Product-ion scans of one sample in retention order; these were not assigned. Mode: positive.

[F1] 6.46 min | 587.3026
mz	rel_int
124.125	506
155.014	831
184.072	545
189.030	740
205.082	713
275.054	571
281.110	597
291.077	571
299.126	545
302.148	999
314.175	675
326.204	532
331.133	571
339.151	532
349.216	675
356.847	532
370.870	701
371.234	701
373.123	649
379.001	726
384.870	688
385.194	558
396.834	688
415.118	545
425.136	765
453.264	610
466.098	740
480.799	895
485.265	597
501.278	571
531.347	765
565.793	740
571.255	843
572.302	571
573.302	765
584.314	558

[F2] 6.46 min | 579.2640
mz	rel_int
106.059	146
115.036	157
123.120	168
141.025	146
146.974	132
161.129	149
177.095	151
187.144	171
195.017	138
212.130	165
212.977	138
215.184	149
219.108	154
243.066	154
249.004	176
263.164	182
265.138	179
279.158	146
289.135	184
309.137	171
317.280	289
329.241	182
343.881	146
353.266	999
354.278	281
365.075	151
387.255	132
389.255	143
390.305	157
409.227	143
442.796	160
445.291	135
453.929	149
576.387	330
577.125	140
577.399	369

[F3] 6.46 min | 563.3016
mz	rel_int
104.111	823
119.095	764
132.100	808
147.012	676
147.114	778
161.098	999
181.106	661
183.120	676
187.144	999
193.090	778
194.112	808
203.114	749
209.011	705
226.948	837
250.119	823
267.111	734
269.249	705
279.138	852
279.168	823
289.102	852
309.127	911
333.200	896
337.285	705
345.229	749
359.201	690
365.033	749
381.189	690
398.914	705
403.310	793
482.262	734
502.803	690
503.272	676
507.423	808
525.267	837
561.348	749
561.442	999

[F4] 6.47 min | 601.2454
mz	rel_int
93.034	796
143.081	859
173.100	687
185.075	687
191.066	765
191.187	671
205.113	765
208.996	765
219.019	703
222.158	890
228.967	718
237.112	780
251.128	703
268.991	999
284.152	812
303.158	780
305.672	921
307.216	796
335.219	936
340.042	874
354.232	703
363.172	843
371.165	733
385.187	827
391.248	921
393.242	718
395.092	936
404.819	749
425.280	968
437.281	983
467.152	718
471.044	780
485.247	796
511.254	890
512.272	827
535.299	703

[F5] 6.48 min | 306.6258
mz	rel_int
95.084	119
105.074	119
106.051	121
107.968	157
117.072	142
119.089	119
131.087	194
133.104	123
136.932	999
143.003	112
148.122	125
154.942	388
157.100	196
162.948	162
173.129	117
186.058	114
191.038	119
192.957	609
195.961	121
210.968	654
211.066	119
211.963	218
218.078	117
228.982	291
235.106	116
245.087	116
246.992	145
249.048	140
249.180	123
253.166	123
278.149	132
286.003	177
303.038	116

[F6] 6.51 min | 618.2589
mz	rel_int
159.112	113
205.119	120
209.080	152
217.200	108
235.001	166
235.143	135
263.094	127
265.144	110
266.004	108
282.986	159
284.004	110
286.013	159
293.142	113
313.168	127
335.194	169
349.283	108
350.199	122
366.922	125
371.213	171
390.245	157
391.284	108
411.263	164
432.315	118
434.822	115
445.212	113
478.146	140
502.210	110
505.328	137
506.770	122
510.225	135
513.230	757
531.246	999
531.301	108
532.242	235
533.254	240
588.329	110

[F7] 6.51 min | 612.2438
mz	rel_int
158.971	134
237.136	124
241.109	160
263.132	131
264.128	139
286.010	118
295.122	152
323.947	188
330.905	134
331.165	106
353.259	116
371.224	167
372.232	106
389.251	106
419.317	116
421.243	106
425.247	129
448.346	121
465.198	265
494.294	155
507.220	999
508.223	214
509.216	124
511.120	108
511.219	116
515.842	136
525.228	391
526.239	170
527.241	118
528.946	129
536.788	201
539.336	111
540.284	106
568.728	129
573.079	129
574.766	121

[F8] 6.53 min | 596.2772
mz	rel_int
107.086	113
110.020	89
119.084	96
120.968	271
131.089	110
149.134	137
171.121	101
189.986	94
193.084	151
195.007	204
208.000	481
213.139	94
219.202	94
241.183	89
255.082	98
256.903	127
282.037	137
291.226	88
349.145	113
365.196	103
371.295	88
376.900	88
389.307	223
390.313	182
429.297	280
430.285	89
441.256	94
480.018	106
491.255	306
491.788	124
492.256	175
509.263	999
510.272	354
535.273	88
551.272	103
578.284	204

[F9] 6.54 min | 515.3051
mz	rel_int
129.078	845
132.103	599
138.063	830
139.075	692
177.167	937
185.040	799
185.075	784
203.052	538
207.139	553
209.077	599
220.182	722
243.091	522
245.109	737
251.125	799
253.109	999
293.132	646
293.234	584
307.188	492
317.174	968
320.197	692
335.249	553
336.033	707
337.885	400
357.126	538
362.130	753
365.159	477
369.182	876
404.803	661
415.220	599
439.298	815
444.205	599
447.285	477
459.237	568
459.301	400
513.228	538
513.305	737

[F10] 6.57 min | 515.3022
mz	rel_int
104.107	680
107.962	805
135.001	624
153.048	555
185.113	652
203.053	666
212.954	943
226.963	777
235.128	819
242.927	999
251.084	596
278.100	541
287.149	527
292.081	819
292.234	638
302.186	555
309.121	735
317.210	735
322.882	500
331.267	527
343.229	583
347.215	638
351.205	638
355.166	694
358.829	721
379.901	721
380.868	583
381.777	638
393.236	652
411.253	624
412.237	541
414.843	610
441.831	708
494.123	805
495.158	541
495.273	624

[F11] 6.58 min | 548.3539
mz	rel_int
104.107	136
105.068	124
107.966	213
133.061	101
155.012	99
184.071	223
185.074	99
187.242	110
252.945	120
258.115	103
262.926	97
265.099	93
265.177	91
287.139	101
304.262	134
321.217	91
328.906	136
336.157	124
338.885	122
360.274	112
387.276	101
393.251	112
411.311	122
427.862	145
443.320	285
457.057	101
458.296	103
459.310	999
459.902	147
460.314	281
461.320	93
461.364	101
463.255	97
474.737	141
489.277	95
546.387	190

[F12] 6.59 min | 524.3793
mz	rel_int
91.054	43
93.067	43
107.082	41
109.065	46
121.104	41
144.102	148
145.106	46
163.149	42
171.116	45
183.064	43
218.143	44
236.151	999
237.155	118
252.066	41
284.995	41
354.259	41
387.209	54
397.168	42
408.303	44
433.263	52
464.361	47
485.946	44
506.389	462
507.392	209
507.707	41
508.393	57

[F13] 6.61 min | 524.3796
mz	rel_int
119.089	107
121.102	109
123.121	111
125.094	105
130.089	143
139.115	119
140.957	102
144.108	145
147.121	111
161.056	127
164.068	102
215.112	145
221.155	92
234.128	98
236.151	999
236.177	135
237.160	94
251.151	107
271.256	107
302.893	109
309.131	131
313.120	119
322.964	103
350.881	107
353.032	107
367.151	149
399.325	107
408.215	131
409.236	98
429.300	98
451.259	109
455.267	111
466.272	109
506.269	107
506.381	412
522.313	105

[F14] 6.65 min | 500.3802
mz	rel_int
123.043	75
124.079	93
144.110	97
162.113	78
179.151	66
181.093	64
194.934	63
195.143	81
197.080	87
207.051	71
226.961	87
236.150	999
236.191	78
237.153	189
238.153	72
244.914	61
291.241	83
308.107	64
309.842	61
311.157	63
327.137	64
329.141	87
338.248	67
339.288	104
352.206	82
354.881	86
365.171	72
383.159	63
387.205	71
388.240	75
389.068	68
404.780	78
415.203	68
441.333	67
482.386	328
483.400	75

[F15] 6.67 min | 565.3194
mz	rel_int
119.052	913
150.098	856
158.966	999
166.095	785
181.122	913
193.079	628
204.029	842
223.088	756
226.948	585
237.109	842
240.100	884
246.148	728
276.135	599
282.140	628
290.253	614
295.112	628
310.181	714
321.124	628
329.249	928
331.266	799
333.248	671
338.031	642
349.068	614
362.252	884
363.249	742
364.973	884
384.285	656
416.328	899
441.362	714
447.062	785
507.124	656
515.318	742
562.383	614
563.312	614
563.345	599
563.393	628

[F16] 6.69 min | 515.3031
mz	rel_int
115.075	338
120.966	694
123.123	864
128.951	355
151.954	322
152.996	779
153.092	880
158.960	830
186.043	914
194.132	626
261.138	812
275.143	965
276.045	846
279.086	576
323.880	796
340.858	745
353.259	745
360.886	609
387.326	542
393.168	796
397.874	626
403.131	897
403.199	677
420.876	491
443.258	525
452.130	525
455.286	592
456.231	812
477.276	694
481.241	999
513.255	558
513.368	372

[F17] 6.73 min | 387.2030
mz	rel_int
95.090	163
107.087	183
109.067	209
111.079	144
119.086	212
137.132	160
139.013	173
150.066	157
158.969	147
164.089	137
169.999	222
173.134	209
197.085	160
230.140	202
241.085	147
243.141	180
250.958	176
254.854	166
256.126	134
259.091	85
261.161	209
271.136	131
281.051	62
283.133	137
297.136	238
299.127	202
300.129	264
322.906	147
324.329	999
325.333	343
326.341	69
372.190	144

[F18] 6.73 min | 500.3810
mz	rel_int
121.102	85
135.112	103
144.106	84
145.110	81
165.068	93
185.116	61
194.085	93
194.939	66
200.126	66
222.123	60
225.084	69
236.150	999
237.153	118
238.149	72
238.174	70
258.914	61
262.143	70
275.900	87
303.093	90
331.115	81
339.284	79
351.821	102
379.203	64
383.158	63
386.203	66
389.256	60
392.123	70
395.310	88
399.798	64
435.142	73
479.963	85
482.380	217
483.383	69
484.376	67
486.306	75
495.007	67

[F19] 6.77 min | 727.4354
mz	rel_int
221.072	999
313.214	721
332.137	671
335.126	671
346.137	786
365.205	704
371.220	557
374.174	704
374.220	622
381.217	671
403.192	770
411.195	573
418.227	704
421.228	934
421.305	573
425.897	639
427.829	655
428.225	606
432.291	639
440.961	786
446.381	835
463.821	655
472.883	737
497.335	835
521.826	606
553.090	671
593.332	737
595.039	721
614.814	639
619.094	966
621.379	540
625.992	835
641.250	802
652.909	737
660.718	671
725.351	835

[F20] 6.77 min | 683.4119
mz	rel_int
107.966	703
135.001	749
181.077	749
195.067	780
205.082	655
209.121	687
210.152	765
243.946	687
283.908	640
297.146	765
307.143	578
309.205	640
325.138	593
325.178	640
329.211	999
335.133	640
340.928	703
345.204	593
373.237	983
375.207	780
375.237	718
378.274	812
380.146	609
382.228	812
399.162	921
460.206	843
470.160	905
479.253	624
513.139	640
542.244	765
577.366	593
589.736	640
619.020	843
639.322	640
681.426	749
681.499	703

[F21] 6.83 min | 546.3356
mz	rel_int
104.109	467
127.155	133
131.073	201
139.073	177
146.984	154
151.068	157
181.082	154
184.078	198
211.131	160
247.202	160
250.256	154
254.918	163
270.329	151
292.898	136
301.136	163
302.142	139
330.804	142
341.299	174
342.308	139
348.280	151
354.882	192
368.900	145
389.205	133
400.790	160
408.802	151
423.871	145
459.311	266
461.262	130
474.234	148
487.278	999
487.373	189
488.288	473
490.330	174
500.857	189
512.323	151
529.328	165

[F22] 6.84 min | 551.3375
mz	rel_int
107.966	378
133.100	365
151.148	324
175.959	358
177.082	290
184.072	999
209.121	317
221.149	385
227.192	304
238.017	290
243.132	331
267.083	311
270.316	311
271.315	425
282.033	277
289.935	277
293.286	311
301.146	344
313.834	311
331.246	398
341.301	365
343.307	351
353.069	398
363.743	344
365.126	392
366.938	277
380.239	473
408.830	446
421.318	311
425.216	304
461.330	378
464.263	277
481.255	284
506.386	392
531.369	317
549.366	297

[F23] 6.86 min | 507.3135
mz	rel_int
111.048	795
124.991	698
143.070	722
153.053	734
181.085	674
193.085	999
199.088	782
205.122	590
209.080	530
217.198	566
220.933	602
253.921	674
261.139	782
263.091	746
265.223	759
279.116	662
291.126	602
301.150	590
317.171	590
319.181	770
319.230	542
332.214	698
333.161	554
338.889	518
344.887	578
361.234	566
374.852	518
377.226	759
412.840	638
421.224	566
432.361	722
463.380	710
486.240	759
488.666	602
505.322	819
505.361	530

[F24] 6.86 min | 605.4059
mz	rel_int
135.003	155
184.074	999
195.104	166
197.975	161
225.057	119
227.138	186
235.128	166
252.158	150
270.306	130
270.329	180
277.151	142
290.044	166
290.159	153
305.200	133
307.147	142
311.143	178
323.143	166
325.203	122
331.195	130
335.126	133
337.111	136
337.165	150
347.260	161
375.261	125
379.304	117
391.246	139
394.227	125
419.274	128
426.830	147
443.250	125
485.302	142
489.203	155
496.045	125
533.309	153
589.084	128
603.292	191

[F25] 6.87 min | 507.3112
mz	rel_int
44.962	538
167.076	781
169.086	564
171.134	769
192.011	640
205.984	756
238.109	589
263.197	487
265.158	628
295.180	653
328.877	769
329.090	628
333.201	666
339.038	781
357.156	551
359.141	512
363.306	666
367.181	615
367.372	845
369.247	717
371.164	999
373.228	602
377.221	705
377.279	730
388.224	500
391.249	551
393.326	769
407.221	640
414.855	653
424.313	487
443.333	564
447.369	769
475.417	576
486.336	487
505.266	653
505.387	525

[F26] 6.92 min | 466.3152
mz	rel_int
98.984	49
155.011	110
294.316	999
295.320	283
312.325	322
313.330	45
392.291	94
448.318	56
464.304	46

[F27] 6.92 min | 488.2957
mz	rel_int
107.970	47
120.966	125
135.003	46
146.000	84
170.978	49
176.993	423
195.004	95
197.085	53
210.972	41
257.050	46
267.125	41
329.130	42
365.297	120
366.301	43
367.314	44
419.276	51
427.253	94
427.335	42
428.254	65
431.326	43
445.268	999
445.351	43
446.270	231
446.367	45
447.272	95
471.301	114
479.236	42

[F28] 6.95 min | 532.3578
mz	rel_int
104.108	351
105.109	61
140.150	54
146.981	59
149.064	69
155.074	57
158.966	74
177.117	96
204.980	79
205.997	104
240.996	70
242.930	98
253.141	83
261.908	63
262.923	74
327.198	57
328.914	70
375.253	77
378.913	63
383.829	63
403.292	52
429.268	58
430.263	55
431.348	74
436.251	54
463.311	59
469.664	54
473.302	999
474.301	535
474.867	67
475.331	92
481.167	83
501.240	62
526.268	54
529.354	81
530.355	71

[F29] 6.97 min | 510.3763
mz	rel_int
104.107	999
105.110	71
125.002	106
167.981	86
184.074	604
185.077	51
294.324	43
368.205	40
443.221	42
449.247	59
450.241	79
467.253	77
492.377	44

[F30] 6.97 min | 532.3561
mz	rel_int
104.108	360
123.037	108
134.018	93
146.981	91
153.056	81
160.047	78
181.021	83
195.098	90
216.987	68
217.078	75
230.930	83
240.990	103
245.122	68
262.026	76
280.065	81
289.129	68
289.214	88
321.214	73
329.239	71
330.113	93
335.108	88
344.868	113
361.235	81
376.249	71
391.258	110
392.404	83
442.811	83
446.377	86
469.527	80
473.302	999
474.307	304
474.802	88
475.298	81
491.270	86
510.299	78
530.207	81

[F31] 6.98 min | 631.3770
mz	rel_int
134.020	156
149.095	178
189.096	140
193.091	185
215.141	208
219.967	204
242.280	208
273.105	159
277.188	185
281.145	172
291.112	195
300.235	162
309.090	136
319.188	172
327.193	999
328.199	451
329.184	162
335.140	191
335.221	175
350.904	140
361.280	175
372.156	140
376.898	143
403.004	140
404.104	214
421.253	140
431.262	149
431.311	136
475.267	136
505.294	230
510.295	136
529.135	169
544.202	172
574.316	140
602.173	156
629.394	224

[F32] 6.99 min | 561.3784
mz	rel_int
95.049	386
124.123	424
150.066	556
176.995	462
183.115	480
195.002	999
207.099	528
255.964	480
261.095	528
263.091	405
265.112	509
291.156	632
293.088	500
294.132	377
305.172	452
325.242	518
352.120	415
365.182	433
365.308	358
366.311	556
372.286	443
387.240	386
398.856	622
405.364	367
420.207	433
429.275	537
439.287	480
467.239	424
470.842	452
485.262	396
492.991	471
501.355	433
504.390	377
506.332	518
559.290	952
559.325	386

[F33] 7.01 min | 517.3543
mz	rel_int
123.943	701
125.016	835
125.096	716
158.966	656
211.094	924
223.130	835
224.912	820
237.051	686
265.148	567
289.221	641
289.898	730
296.070	716
298.930	746
303.087	656
312.327	924
321.171	671
323.995	626
326.062	641
331.210	716
333.023	805
335.884	671
356.172	716
379.165	656
416.325	611
419.172	656
421.114	656
422.331	626
429.309	552
434.848	552
444.324	805
445.335	641
474.294	626
481.246	567
501.356	746
513.342	746
515.369	999

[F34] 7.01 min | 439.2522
mz	rel_int
100.077	144
107.968	221
127.116	154
183.067	154
184.067	144
192.881	141
194.096	135
196.083	183
201.041	128
210.970	166
213.108	150
219.073	147
237.149	208
239.089	154
287.200	215
294.309	157
315.119	304
317.178	150
335.191	176
343.178	147
346.148	189
349.194	150
350.151	141
351.217	999
352.217	186
353.189	189
364.271	189
377.214	179
381.194	183
393.212	135
394.255	170
395.188	131
395.216	192
409.152	166
428.810	157
437.254	304

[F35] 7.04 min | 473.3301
mz	rel_int
107.966	712
135.003	727
135.114	288
166.016	727
190.061	863
194.934	409
217.116	515
218.926	878
223.068	848
271.155	575
279.117	712
282.080	712
293.907	363
300.077	681
332.898	817
343.226	439
361.223	484
371.140	378
372.230	621
386.239	560
393.011	606
394.239	636
419.315	848
435.350	575
455.213	484
455.294	651
468.686	363
471.305	999
471.335	424

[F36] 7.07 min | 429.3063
mz	rel_int
121.104	799
135.116	786
154.997	719
155.066	546
158.966	706
173.048	733
188.924	360
235.088	693
252.101	599
287.150	640
311.286	999
312.299	746
313.116	693
315.158	573
315.190	786
316.236	559
332.109	559
340.356	253
343.251	320
345.197	640
361.219	586
369.145	360
369.309	919
370.875	666
376.192	613
410.449	626
425.289	413
427.286	546

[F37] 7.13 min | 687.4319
mz	rel_int
157.045	121
226.955	124
243.949	134
277.184	89
288.913	96
303.087	111
329.163	106
335.235	87
354.304	96
355.226	999
356.225	287
357.236	89
357.270	129
360.059	116
360.883	87
363.246	134
381.260	104
385.226	116
388.864	96
398.892	109
400.264	99
401.236	106
401.268	116
405.196	126
433.326	131
446.844	111
467.373	106
479.310	104
512.724	114
517.363	99
541.262	99
573.290	89
628.254	101
630.791	94
641.084	131
656.469	166

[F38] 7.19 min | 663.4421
mz	rel_int
109.067	678
158.964	726
184.075	654
269.133	678
269.218	631
279.159	583
293.081	571
301.139	476
305.179	523
315.158	500
317.214	809
320.886	523
321.182	547
325.174	547
333.183	488
336.135	619
337.198	809
339.185	726
339.288	571
351.280	547
366.138	761
377.160	464
380.212	631
385.179	999
400.822	868
405.220	523
407.246	512
427.871	594
462.327	643
463.303	535
463.860	701
473.303	512
588.263	476
597.129	476
604.769	631
661.326	535

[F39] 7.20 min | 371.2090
mz	rel_int
105.071	121
111.115	125
117.071	94
121.027	99
123.118	85
131.087	96
147.095	123
147.116	87
155.083	98
159.027	98
161.061	85
169.097	98
171.122	87
193.110	107
200.111	105
204.123	98
207.137	117
233.118	94
234.128	90
239.106	98
241.129	116
244.148	83
245.115	999
246.117	200
246.167	92
247.130	87
256.908	90
258.195	87
259.062	87
287.112	116
298.211	103
314.219	87
315.151	90
324.331	99
357.112	96
369.424	103

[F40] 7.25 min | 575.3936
mz	rel_int
109.098	796
201.036	811
209.066	796
218.087	449
220.933	623
240.915	507
241.914	507
248.935	579
289.193	637
289.901	521
324.869	666
338.171	796
359.893	767
363.098	869
376.256	680
379.196	565
390.325	463
393.031	782
403.272	565
404.283	608
430.224	536
439.216	507
442.220	449
451.285	999
454.839	521
461.202	565
477.503	536
511.346	492
515.246	507
516.299	536
516.408	565
556.357	420
557.339	391
559.592	507
569.237	463
573.409	840

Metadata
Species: Acropora yongei
MS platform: maXis
Material: coral tissue extract
Extract: 70% methanol
Method: C18 UPLC, positive ESI, maXis Q-TOF
Study: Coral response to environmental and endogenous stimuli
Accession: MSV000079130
